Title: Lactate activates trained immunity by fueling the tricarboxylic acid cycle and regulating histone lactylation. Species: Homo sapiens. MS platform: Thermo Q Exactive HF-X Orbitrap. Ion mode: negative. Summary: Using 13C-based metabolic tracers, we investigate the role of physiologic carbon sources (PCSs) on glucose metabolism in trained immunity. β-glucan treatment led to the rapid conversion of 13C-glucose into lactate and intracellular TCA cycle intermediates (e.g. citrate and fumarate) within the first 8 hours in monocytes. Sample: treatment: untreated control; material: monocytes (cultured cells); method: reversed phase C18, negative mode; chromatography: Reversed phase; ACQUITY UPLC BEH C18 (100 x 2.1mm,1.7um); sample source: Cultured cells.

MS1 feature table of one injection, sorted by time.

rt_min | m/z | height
10.43 | 429.3229 | 1.8e4
10.43 | 580.2357 | 8.0e3
10.43 | 645.4540 | 6.6e3
10.43 | 481.0707 | 5.1e3
10.43 | 593.4800 | 4.6e3
10.44 | 585.5212 | 1.1e4
10.44 | 566.2950 | 1.1e4
10.44 | 590.3848 | 9.8e3
10.45 | 599.3478 | 1.7e4
10.45 | 498.3808 | 1.4e4
10.45 | 624.3916 | 9.8e3
10.45 | 609.5605 | 9.4e3
10.46 | 568.1184 | 1.6e4
10.46 | 568.6040 | 1.4e4
10.46 | 591.4646 | 1.1e4
10.46 | 620.3267 | 9.3e3
10.46 | 612.3924 | 9.3e3
10.46 | 585.3523 | 7.8e3
10.46 | 392.3177 | 6.8e3
10.46 | 451.3439 | 6.2e3
10.46 | 514.3319 | 5.1e3
10.46 | 433.2999 | 2.4e3
10.47 | 476.3157 | 1.6e4
10.47 | 509.2888 | 1.5e4
10.47 | 505.3392 | 4.9e3
10.47 | 627.3751 | 4.9e3
10.48 | 421.3000 | 3.2e3
10.50 | 433.3332 | 7.4e3
10.50 | 556.3441 | 6.7e3
10.50 | 487.3550 | 6.0e3
10.50 | 605.4993 | 2.5e3
10.50 | 617.3690 | 2.4e3
10.50 | 434.2687 | 2.4e3
10.52 | 598.3642 | 4.4e3
10.52 | 465.3089 | 1.8e3
10.54 | 588.1973 | 1.6e4
10.54 | 601.5251 | 8.4e3
10.54 | 403.2636 | 7.8e3
10.54 | 620.3964 | 2.6e3
10.54 | 593.4803 | 2.5e3
10.55 | 627.3547 | 8.7e3
10.55 | 534.3571 | 7.1e3
10.55 | 615.5423 | 3.4e3
10.55 | 521.3158 | 3.2e3
10.55 | 610.5645 | 2.9e3
10.55 | 646.4124 | 2.1e3
10.56 | 600.3684 | 1.9e3
10.56 | 548.3725 | 4.7e3
10.56 | 548.3360 | 4.5e3
10.56 | 430.3337 | 3.1e3
10.56 | 598.3527 | 2.1e3
10.57 | 530.3257 | 4.8e3
10.57 | 515.3531 | 3.4e3
10.57 | 561.3603 | 2.4e3
10.57 | 495.3699 | 1.9e3
10.58 | 479.3750 | 1.0e4
10.58 | 626.3861 | 1.0e4
10.58 | 437.3044 | 5.5e3
10.58 | 576.3692 | 4.9e3
10.58 | 413.2724 | 2.0e3
10.59 | 427.3227 | 9.6e3
10.59 | 542.3258 | 3.1e3
10.59 | 411.2929 | 1.9e3
10.59 | 419.3539 | 1.9e3
10.59 | 584.3377 | 8.9e3
10.59 | 539.3362 | 4.8e3
10.59 | 396.3489 | 4.5e3
10.60 | 628.4018 | 1.9e4
10.60 | 524.3963 | 9.8e3
10.60 | 425.2682 | 7.9e3
10.60 | 578.3849 | 6.4e3
10.60 | 520.3414 | 5.5e3
10.60 | 595.4962 | 3.8e3
10.60 | 553.3541 | 2.4e3
10.60 | 605.3673 | 2.4e3
10.60 | 552.3316 | 2.3e3
10.60 | 619.3857 | 1.9e3
10.61 | 444.3164 | 6.4e3
10.61 | 636.3912 | 5.9e3
10.61 | 489.3164 | 2.9e3
10.61 | 534.2995 | 2.3e3
10.61 | 573.3598 | 2.2e3
10.61 | 527.3532 | 2.0e3
10.62 | 625.4658 | 5.4e3
10.63 | 644.3966 | 7.6e3
10.63 | 435.2967 | 2.0e3
10.65 | 532.3027 | 1.6e4
10.65 | 627.5422 | 1.6e4
10.65 | 476.3151 | 4.7e3
10.66 | 641.5576 | 5.7e3
10.66 | 391.2776 | 5.3e3
10.66 | 532.3412 | 3.9e3
10.66 | 509.3454 | 3.7e3
10.66 | 574.3898 | 3.3e3
10.66 | 630.4175 | 2.6e3
10.66 | 413.3396 | 1.8e3
10.67 | 578.3483 | 7.7e3
10.67 | 574.3535 | 4.5e3
10.67 | 447.3336 | 3.2e3
10.67 | 628.3655 | 2.7e3
10.67 | 459.3285 | 2.5e3
10.68 | 496.3415 | 1.3e4
10.68 | 590.3484 | 1.3e4
10.68 | 477.1984 | 1.3e4
10.68 | 622.3761 | 9.8e3
10.68 | 451.3193 | 4.5e3
10.68 | 634.4131 | 4.3e3
10.68 | 481.3005 | 3.6e3
10.68 | 610.3760 | 2.9e3
10.68 | 407.3099 | 2.3e3
10.68 | 478.3312 | 2.0e3
10.68 | 634.3759 | 1.9e3
10.68 | 541.3346 | 1.9e3
10.68 | 541.3686 | 1.8e3
10.69 | 436.3203 | 2.2e3
10.69 | 622.4126 | 2.1e3
10.69 | 475.3202 | 7.3e3
10.69 | 558.3584 | 5.3e3
10.70 | 576.3690 | 1.3e4
10.70 | 419.2575 | 9.3e3
10.70 | 534.3570 | 4.3e3
10.70 | 492.3459 | 3.9e3
10.71 | 572.3741 | 4.0e3
10.71 | 455.3193 | 2.6e3
10.71 | 463.2264 | 2.3e3
10.72 | 637.3691 | 7.1e3
10.72 | 620.3968 | 4.6e3
10.72 | 590.3845 | 4.2e3
10.72 | 478.2013 | 2.7e3
10.72 | 427.2156 | 2.7e3
10.72 | 489.2536 | 2.7e3
10.72 | 562.3150 | 2.1e3
10.72 | 398.2739 | 2.0e3
10.72 | 408.2689 | 1.9e3
10.73 | 393.2785 | 1.8e4
10.73 | 644.3965 | 1.3e4
10.73 | 457.2986 | 4.1e3
10.73 | 398.3283 | 3.9e3
10.73 | 411.2249 | 3.9e3
10.73 | 432.3160 | 3.7e3
10.73 | 475.3470 | 2.5e3
10.73 | 629.5186 | 2.2e3
10.73 | 509.2684 | 1.8e3
10.74 | 558.3202 | 2.3e3
10.75 | 565.3469 | 1.2e4
10.75 | 529.3686 | 1.0e4
10.75 | 575.3755 | 9.4e3
10.75 | 522.3572 | 6.8e3
10.75 | 423.3277 | 5.2e3
10.75 | 646.4127 | 3.9e3
10.75 | 550.4845 | 3.9e3
10.76 | 461.3130 | 1.9e3
10.77 | 598.3534 | 5.5e3
10.78 | 596.4910 | 5.0e3
10.78 | 599.3566 | 3.6e3
10.78 | 433.3000 | 3.4e3
10.78 | 495.3700 | 2.6e3
10.78 | 585.3888 | 2.4e3
10.78 | 536.3363 | 2.3e3
10.78 | 391.3043 | 8.9e3
10.78 | 401.2679 | 7.8e3
10.78 | 391.3015 | 7.0e3
10.78 | 494.3597 | 6.7e3
10.78 | 470.3318 | 5.7e3
10.78 | 407.2483 | 4.6e3
10.78 | 491.2141 | 2.8e3
10.78 | 491.3810 | 2.5e3
10.78 | 579.3711 | 2.4e3
10.79 | 394.2971 | 4.3e3
10.79 | 505.3396 | 2.3e3
10.79 | 395.3538 | 2.0e3
10.80 | 391.2741 | 7.6e3
10.81 | 580.3411 | 1.9e3
10.82 | 457.2986 | 8.8e3
10.82 | 586.4628 | 5.6e3
10.82 | 456.3019 | 2.5e3
10.83 | 459.3277 | 7.7e3
10.83 | 443.2425 | 4.5e3
10.83 | 546.3571 | 4.1e3
10.83 | 419.2940 | 2.8e3
10.83 | 445.2394 | 2.5e3
10.83 | 506.3257 | 2.1e3
10.83 | 421.2271 | 2.0e3
10.83 | 609.3807 | 1.9e3
10.83 | 524.3002 | 1.8e3
10.83 | 601.2801 | 1.8e3
10.84 | 598.3895 | 1.9e4
10.84 | 568.3431 | 1.2e4
10.84 | 391.9073 | 8.0e3
10.84 | 581.3117 | 6.9e3
10.84 | 605.4010 | 6.1e3
10.84 | 572.3744 | 5.0e3
10.84 | 425.3641 | 4.1e3
10.84 | 624.3916 | 3.5e3
10.84 | 626.3862 | 3.2e3
10.84 | 415.2265 | 3.1e3
10.84 | 647.5307 | 3.0e3
10.84 | 429.3228 | 2.8e3
10.84 | 608.8625 | 2.4e3
10.84 | 528.3466 | 2.2e3
10.84 | 555.2158 | 2.2e3
10.84 | 622.3745 | 2.1e3
10.84 | 639.4665 | 2.0e3
10.84 | 620.3968 | 1.3e4
10.84 | 507.2736 | 1.1e4
10.84 | 483.2734 | 6.8e3
10.84 | 645.4532 | 5.2e3
10.84 | 511.3048 | 4.2e3
10.84 | 489.2629 | 4.2e3
10.84 | 397.2450 | 4.1e3
10.84 | 628.4017 | 4.0e3
10.84 | 471.3142 | 2.3e3
10.84 | 615.3520 | 2.2e3
10.84 | 588.3686 | 2.1e3
10.84 | 501.3355 | 2.0e3
10.84 | 597.3620 | 1.8e3
10.85 | 614.3864 | 1.8e4
10.85 | 478.3312 | 1.6e4
10.85 | 594.3814 | 1.5e4
10.85 | 429.1952 | 1.5e4
10.85 | 481.3001 | 1.2e4
10.85 | 616.4022 | 1.2e4
10.85 | 519.3461 | 1.1e4
10.85 | 599.3216 | 1.0e4
10.85 | 433.2602 | 9.3e3
10.85 | 511.3471 | 8.5e3
10.85 | 612.3706 | 6.9e3
10.85 | 459.2946 | 6.3e3
10.85 | 606.3582 | 5.2e3
10.85 | 619.2922 | 4.9e3
10.85 | 509.2891 | 4.5e3
10.85 | 411.2247 | 4.4e3
10.85 | 643.5372 | 3.9e3
10.85 | 452.2790 | 3.8e3
10.85 | 514.2246 | 3.8e3
10.85 | 413.2230 | 3.5e3
10.85 | 570.3584 | 3.3e3
10.85 | 562.3899 | 3.2e3
10.85 | 425.2502 | 3.0e3
10.85 | 559.4755 | 2.9e3
10.85 | 436.2841 | 2.9e3
10.85 | 608.3948 | 2.8e3
10.85 | 425.2586 | 2.7e3
10.85 | 442.3072 | 2.5e3
10.85 | 541.3061 | 2.4e3
10.85 | 638.3863 | 2.3e3
10.85 | 584.3223 | 2.2e3
10.85 | 452.2954 | 2.2e3
10.85 | 628.5275 | 2.1e3
10.85 | 458.8951 | 2.1e3
10.86 | 489.3052 | 1.9e4
10.86 | 615.5425 | 1.6e4
10.86 | 555.3868 | 1.6e4
10.86 | 589.5196 | 1.0e4
10.86 | 647.5416 | 8.5e3
10.86 | 636.3701 | 7.6e3
10.86 | 487.2274 | 6.7e3
10.86 | 498.2296 | 6.6e3
10.86 | 404.3039 | 6.5e3
10.86 | 509.3311 | 6.1e3
10.86 | 406.3027 | 4.9e3
10.86 | 440.2241 | 4.1e3
10.86 | 437.2682 | 3.7e3
10.86 | 497.2978 | 3.5e3
10.86 | 608.3602 | 3.3e3
10.86 | 454.3003 | 3.1e3
10.86 | 461.2684 | 2.9e3
10.86 | 635.5138 | 2.8e3
10.86 | 397.2269 | 2.8e3
10.86 | 576.4651 | 2.6e3
10.86 | 632.3967 | 2.6e3
10.86 | 601.3763 | 2.5e3
10.86 | 568.3281 | 2.4e3
10.86 | 417.3386 | 2.4e3
10.86 | 648.5346 | 2.3e3
10.86 | 392.9059 | 2.3e3
10.86 | 476.2790 | 2.1e3
10.86 | 445.2223 | 2.0e3
10.86 | 417.2113 | 2.0e3
10.86 | 624.3687 | 2.0e3
10.86 | 456.2540 | 2.0e3
10.87 | 569.3385 | 1.3e4
10.87 | 618.3828 | 1.1e4
10.87 | 601.3910 | 9.6e3
10.87 | 397.2730 | 9.3e3
10.87 | 493.3304 | 9.1e3
10.87 | 535.4738 | 7.7e3
10.87 | 431.2994 | 5.1e3
10.87 | 527.2901 | 4.1e3
10.87 | 454.3232 | 4.0e3
10.87 | 477.3054 | 3.9e3
10.87 | 596.3590 | 3.9e3
10.87 | 411.2708 | 3.6e3
10.87 | 497.1827 | 3.5e3
10.87 | 523.3315 | 3.3e3
10.87 | 520.3406 | 3.1e3
10.87 | 451.3264 | 2.9e3
10.87 | 468.2907 | 2.8e3
10.87 | 492.3458 | 2.7e3
10.87 | 407.3015 | 2.6e3
10.87 | 424.2642 | 2.4e3
10.87 | 397.3694 | 2.4e3
10.87 | 391.2534 | 2.4e3
10.87 | 438.2800 | 2.1e3
10.87 | 443.2602 | 2.0e3
10.87 | 524.3349 | 2.0e3
10.87 | 618.4175 | 1.9e3
10.87 | 391.2646 | 1.8e3
10.87 | 575.4704 | 1.8e3
10.88 | 459.2380 | 1.9e4
10.88 | 455.3192 | 1.6e4
10.88 | 559.3100 | 9.0e3
10.88 | 441.3036 | 8.3e3
10.88 | 439.2841 | 6.6e3
10.88 | 441.2648 | 6.5e3
10.88 | 456.2190 | 5.8e3
10.88 | 402.1641 | 5.8e3
10.88 | 463.3202 | 5.3e3
10.88 | 463.3802 | 4.3e3
10.88 | 475.2898 | 4.1e3
10.88 | 617.5036 | 3.8e3
10.88 | 409.2918 | 3.5e3
10.88 | 448.2423 | 3.3e3
10.88 | 437.2857 | 3.0e3
10.88 | 499.3567 | 2.6e3
10.88 | 584.3569 | 2.6e3
10.88 | 517.2615 | 2.5e3
10.88 | 615.1969 | 2.3e3
10.88 | 440.3076 | 2.1e3
10.88 | 643.3753 | 2.0e3
10.88 | 413.2682 | 1.9e3
10.89 | 615.3641 | 9.5e3
10.89 | 509.2501 | 6.3e3
10.89 | 458.3317 | 5.2e3
10.89 | 573.3254 | 4.5e3
10.89 | 613.3588 | 3.7e3
10.89 | 457.2587 | 3.3e3
10.89 | 425.2676 | 2.7e3
10.89 | 579.3855 | 2.6e3
10.89 | 625.3932 | 2.0e3
10.89 | 450.3360 | 1.8e3
10.90 | 391.2743 | 7.0e3
10.90 | 623.3899 | 1.9e3
10.90 | 412.1928 | 4.1e3
10.90 | 453.3958 | 2.7e3
10.91 | 391.3044 | 7.0e3
10.91 | 435.2966 | 2.3e3
10.91 | 397.3328 | 2.1e3
10.92 | 488.3423 | 2.8e3
10.92 | 393.3379 | 1.3e4
10.92 | 647.5307 | 3.0e3
10.92 | 452.3136 | 1.9e3
10.93 | 508.3413 | 9.8e3
10.93 | 516.3464 | 3.9e3
10.93 | 491.2140 | 3.0e3
10.93 | 580.4005 | 2.1e3
10.94 | 427.2836 | 5.8e3
10.94 | 534.3572 | 5.1e3
10.95 | 561.4910 | 4.3e3
10.95 | 567.4650 | 2.4e3
10.95 | 500.3964 | 3.9e3
10.95 | 429.3230 | 2.7e3
10.95 | 602.4809 | 2.0e3
10.96 | 496.2141 | 9.8e3
10.96 | 445.2555 | 4.6e3
10.97 | 619.5704 | 1.2e4
10.97 | 455.2109 | 5.3e3
10.97 | 539.3597 | 3.6e3
10.97 | 438.2087 | 3.1e3
10.97 | 482.2350 | 2.7e3
10.97 | 628.4020 | 2.7e3
10.97 | 615.4447 | 2.1e3
10.97 | 519.3463 | 2.0e3
10.97 | 641.5565 | 9.3e3
10.97 | 477.3054 | 7.8e3
10.97 | 641.2121 | 3.0e3
10.97 | 409.2060 | 2.2e3
10.97 | 401.2898 | 1.9e3
10.97 | 461.3646 | 1.9e3
10.97 | 564.3752 | 1.8e3
10.98 | 478.2948 | 1.3e4
10.98 | 622.4123 | 4.4e3
10.98 | 546.4479 | 2.1e3
11.00 | 544.4508 | 3.7e3
11.01 | 580.3412 | 1.2e4
11.01 | 427.3226 | 2.6e3
11.01 | 638.4074 | 2.2e3
11.02 | 509.2500 | 3.7e3
11.02 | 479.2982 | 3.1e3
11.02 | 419.3540 | 2.5e3
11.03 | 460.2843 | 2.3e3
11.03 | 556.4876 | 2.1e3
11.04 | 409.3120 | 3.7e3
11.05 | 627.4082 | 1.0e4
11.05 | 473.2502 | 3.4e3
11.05 | 395.2447 | 3.0e3
11.05 | 590.2134 | 1.7e4
11.05 | 526.4121 | 1.1e4
11.05 | 581.4016 | 1.0e4
11.05 | 563.5261 | 9.0e3
